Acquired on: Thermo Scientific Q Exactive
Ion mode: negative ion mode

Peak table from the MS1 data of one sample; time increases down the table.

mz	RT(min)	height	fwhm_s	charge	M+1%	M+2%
249.049	9.14	1.2e5	19	-	-	-
144.045	9.16	1.9e5	38	-	-	-
101.061	9.17	3.9e5	7	-	-	-
74.024	9.19	1.7e5	3	-	-	-
112.985	9.20	1.5e5	89	-	-	-
217.998	9.21	1.6e5	3	-	-	-
209.949	9.22	6.3e5	22	1	13	19
164.140	9.22	5.6e5	2	-	-	-
271.047	9.22	2.0e5	12	-	-	-
130.042	9.23	6.2e5	3	-	-	-
317.148	9.23	2.3e5	24	1	19	-
74.024	9.24	2.6e5	3	-	-	-
161.065	9.24	2.2e5	8	-	-	-
152.996	9.24	2.0e5	8	-	-	-
101.024	9.25	5.1e5	23	-	-	-
164.006	9.25	4.7e5	2	-	-	-
191.019	9.25	2.3e5	28	-	-	-
119.947	9.26	5.8e5	8	-	-	-
83.025	9.27	4.6e5	3	-	-	-
167.013	9.27	2.5e5	8	-	-	-
260.023	9.27	2.4e5	8	-	-	-
182.929	9.27	1.3e5	21	-	-	-
137.035	9.28	2.2e5	9	-	-	-
224.165	9.29	4.8e5	22	-	-	-
165.022	9.29	1.8e5	15	-	-	-
74.024	9.30	4.8e5	4	-	-	-
202.025	9.31	2.1e5	26	-	-	-
215.103	9.32	2.8e5	8	-	-	-
180.981	9.32	1.4e5	7	-	-	-
95.025	9.33	1.5e5	91	-	-	-
124.984	9.33	3.3e5	26	-	-	-
200.023	9.33	2.7e5	24	-	-	-
87.020	9.33	1.8e5	13	-	-	-
83.025	9.34	5.1e5	5	-	-	-
106.041	9.34	2.3e5	2	-	-	-
183.037	9.34	1.3e5	26	-	-	-
74.024	9.34	5.6e5	6	-	-	-
284.167	9.34	1.2e5	8	-	-	-
120.020	9.35	1.4e5	18	-	-	-
115.040	9.36	5.2e5	35	-	-	-
180.041	9.36	1.3e5	15	-	-	-
208.934	9.37	5.3e5	26	-	-	-
235.953	9.37	4.5e5	27	-	-	-
103.040	9.37	3.6e5	21	-	-	-
154.947	9.37	1.9e5	25	-	-	-
120.016	9.37	1.8e5	20	-	-	-
134.047	9.37	4.1e5	173	-	-	-
172.957	9.37	3.6e5	24	-	-	-
196.994	9.37	2.4e5	24	-	-	-
175.001	9.37	2.3e5	20	-	-	-
250.981	9.37	2.1e5	23	-	-	-
283.164	9.38	7.7e5	10	-	-	-
85.999	9.38	6.6e5	35	-	-	-
217.003	9.38	5.3e5	32	-	-	-
138.019	9.38	4.3e5	177	-	-	-
188.046	9.38	4.1e5	14	-	-	-
168.066	9.38	3.2e5	18	-	-	-
272.099	9.38	2.7e5	17	1	21	-
278.000	9.38	2.7e5	23	-	-	-
150.056	9.38	1.6e5	16	-	-	-
215.065	9.38	3.7e5	9	-	-	-
215.014	9.38	1.9e5	14	-	-	-
121.014	9.38	1.3e5	16	-	-	-
210.931	9.39	2.0e5	27	-	-	-
173.009	9.39	1.7e5	26	-	-	-
343.172	9.39	1.4e5	6	1	29	-
190.042	9.39	1.3e5	11	-	-	-
173.004	9.39	5.0e5	27	-	-	-
139.984	9.39	2.0e5	16	-	-	-
336.148	9.39	2.0e5	11	-	-	-
221.030	9.39	1.6e5	12	-	-	-
180.037	9.39	1.4e5	14	-	-	-
338.164	9.39	1.3e5	10	-	-	-
116.972	9.40	3.1e5	38	-	-	-
286.088	9.40	2.4e5	10	-	-	-
203.023	9.41	2.6e5	24	-	-	-
322.114	9.41	1.2e5	14	-	-	-
190.036	9.42	2.2e5	13	-	-	-
321.130	9.42	1.3e5	10	-	-	-
334.093	9.42	1.6e5	7	-	-	-
71.013	9.42	1.4e5	39	-	-	-
103.003	9.42	1.4e5	29	-	-	-
102.019	9.43	2.5e5	9	-	-	-
226.012	9.43	1.7e5	30	-	-	-
322.069	9.44	4.1e5	10	-	-	-
142.998	9.44	2.2e5	40	-	-	-
145.025	9.44	2.3e5	7	-	-	-
199.055	9.44	2.0e5	9	-	-	-
206.030	9.44	1.3e5	8	-	-	-
144.030	9.45	1.0e6	11	1	7	-
158.020	9.46	4.8e5	6	-	-	-
203.104	9.46	1.6e5	5	-	-	-
177.040	9.46	1.5e5	7	-	-	-
82.030	9.46	1.4e5	5	-	-	-
168.963	9.46	1.3e5	6	-	-	-
196.061	9.46	7.0e5	9	-	-	-
344.098	9.46	6.2e5	6	1	18	-
173.082	9.46	5.5e5	6	1	9	-
173.093	9.46	4.8e5	7	1	12	-
126.019	9.46	4.6e5	11	-	-	-
196.072	9.46	2.7e5	7	-	-	-
99.045	9.46	2.4e5	6	-	-	-
215.067	9.46	2.4e5	6	-	-	-
158.939	9.46	2.1e5	7	-	-	-
145.050	9.46	1.8e5	5	-	-	-
313.086	9.46	1.8e5	7	-	-	-
203.067	9.46	1.7e5	6	-	-	-
259.120	9.46	1.6e5	6	1	15	-
113.024	9.46	1.2e5	43	-	-	-
261.028	9.47	6.0e5	7	-	-	-
675.095	9.47	4.7e5	4	1	21	-
575.143	9.47	2.6e5	5	1	24	-
475.189	9.47	1.9e5	5	-	-	-
342.083	9.47	1.9e5	6	-	-	-
497.171	9.47	1.8e5	6	-	-	-
217.083	9.47	1.7e5	6	-	-	-
395.002	9.47	1.3e5	11	-	-	-
221.066	9.48	4.6e5	7	1	12	-
317.048	9.48	4.0e5	7	-	-	-
74.024	9.48	2.6e5	3	-	-	-
139.051	9.48	2.2e5	6	-	-	-
112.040	9.48	1.8e5	13	-	-	-
99.006	9.48	1.4e5	15	-	-	-
165.019	9.48	3.9e5	6	-	-	-
306.040	9.48	3.8e5	6	1	24	-
350.109	9.48	2.5e5	7	-	-	-
188.076	9.48	2.5e5	7	1	21	-
259.073	9.48	1.9e5	7	-	-	-
286.141	9.48	1.4e5	7	-	-	-
131.035	9.48	1.4e5	9	-	-	-
698.122	9.48	1.3e5	4	-	-	-
279.094	9.49	3.3e5	7	-	-	-
436.969	9.49	2.8e5	5	1	20	-
250.068	9.49	2.5e5	6	-	-	-
232.101	9.49	2.5e5	7	-	-	-
135.030	9.49	2.4e5	20	-	-	-
527.133	9.49	1.4e5	6	1	32	-
454.197	9.49	1.3e5	5	-	-	-
175.024	9.49	6.8e5	8	-	-	-
254.015	9.49	5.8e5	49	-	-	-
115.076	9.49	3.8e5	54	-	-	-
294.094	9.49	2.0e5	7	-	-	-
181.029	9.49	1.9e5	7	-	-	-
287.034	9.49	1.6e5	6	-	-	-
238.089	9.49	1.6e5	6	-	-	-
187.097	9.49	1.5e5	7	-	-	-
96.960	9.50	1.9e5	18	-	-	-
106.041	9.50	3.8e5	1	-	-	-
319.094	9.50	1.5e5	6	-	-	-
171.066	9.51	1.6e5	9	-	-	-
73.029	9.53	6.0e5	2	-	-	-
117.928	9.53	1.7e5	5	-	-	-
242.078	9.53	5.5e5	33	-	-	-
147.045	9.53	4.6e5	13	-	-	-
171.139	9.53	3.2e5	325	-	-	-
357.109	9.53	2.8e5	12	-	-	-
76.970	9.53	2.8e5	11	-	-	-
101.061	9.54	4.6e5	32	-	-	-
132.900	9.54	3.2e5	10	-	-	-
137.892	9.54	2.4e5	9	-	-	-
99.926	9.54	1.9e5	6	-	-	-
111.020	9.54	1.6e5	3	-	-	-
297.046	9.54	1.2e5	10	-	-	-
295.050	9.54	3.1e5	10	-	-	-
199.170	9.54	2.6e5	207	-	-	-
113.060	9.55	1.2e5	30	-	-	-
87.045	9.55	3.6e5	83	-	-	-
194.905	9.55	2.4e5	11	-	-	-
170.079	9.55	1.9e5	24	-	-	-
284.267	9.55	1.8e5	30	-	-	-
228.064	9.55	1.6e5	35	-	-	-
135.894	9.56	7.5e5	11	-	-	-
132.093	9.56	5.7e5	36	-	-	-
153.868	9.56	1.5e5	9	-	-	-
166.064	9.57	1.5e5	12	-	-	-
131.138	9.57	2.9e5	13	-	-	-
143.107	9.58	4.9e5	240	-	-	-
83.025	9.58	2.6e5	2	-	-	-
106.041	9.58	2.5e5	2	-	-	-
261.182	9.58	7.5e5	13	1	15	-
157.123	9.58	6.0e5	318	-	-	-
268.122	9.58	5.3e5	19	-	-	-
283.164	9.59	9.1e5	16	-	-	-
131.043	9.59	3.0e5	6	-	-	-
294.179	9.59	2.5e5	51	-	-	-
74.024	9.59	1.2e5	2	-	-	-
89.024	9.59	8.3e5	137	-	-	-
190.043	9.61	1.9e5	15	-	-	-
154.947	9.61	1.5e5	23	-	-	-
119.947	9.61	5.5e5	6	-	-	-
188.046	9.62	5.8e5	17	-	-	-
329.152	9.62	1.6e5	43	-	-	-
221.990	9.62	8.3e5	13	1	7	9
73.029	9.62	5.9e5	6	-	-	-
85.999	9.62	4.9e5	6	-	-	-
76.970	9.63	2.4e5	3	-	-	-
284.167	9.63	1.3e5	13	-	-	-
343.054	9.65	7.8e5	14	-	-	-
73.029	9.66	6.1e5	13	-	-	-
175.001	9.66	2.4e5	33	-	-	-
